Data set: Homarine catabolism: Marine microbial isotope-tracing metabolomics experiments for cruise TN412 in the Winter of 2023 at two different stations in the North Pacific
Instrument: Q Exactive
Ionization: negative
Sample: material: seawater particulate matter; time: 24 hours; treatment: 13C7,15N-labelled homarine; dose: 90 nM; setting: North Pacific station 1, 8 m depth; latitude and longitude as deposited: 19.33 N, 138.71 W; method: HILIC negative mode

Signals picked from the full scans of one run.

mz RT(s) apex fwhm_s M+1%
61.010 974 3.5e4 15 -
284.268 974 2.8e4 9 -
338.854 975 3.1e4 5 -
234.917 976 3.7e4 28 -
93.008 976 2.7e4 8 -
148.112 977 4.3e4 42 -
320.828 978 5.7e4 17 -
174.908 978 4.0e4 42 -
157.011 978 3.6e4 15 -
318.827 980 5.3e4 15 -
120.937 980 4.3e4 27 -
71.013 980 4.2e4 26 -
306.857 980 3.2e4 13 -
234.872 981 6.8e4 18 -
135.970 981 3.3e4 21 -
121.051 981 2.9e4 7 -
211.278 982 3.3e4 18 -
74.993 983 7.6e4 48 -
260.874 983 7.3e4 54 -
162.893 983 6.6e4 17 -
317.828 983 5.0e4 15 -
169.098 983 3.4e4 30 -
115.003 983 3.2e4 33 -
158.892 983 2.4e4 10 -
386.034 984 5.1e4 11 -
159.893 984 3.9e4 15 -
312.856 984 3.7e4 16 -
340.797 984 3.1e4 10 -
112.998 984 2.6e4 17 -
226.985 984 2.2e4 11 -
238.870 985 9.6e4 15 -
237.871 985 8.8e4 14 -
242.873 985 5.9e4 12 -
236.870 985 4.8e4 13 -
239.872 985 4.1e4 19 -
88.003 985 3.4e4 31 -
123.901 985 3.4e4 53 -
128.034 985 2.8e4 22 -
240.871 986 1.2e5 17 -
95.951 986 5.0e4 58 -
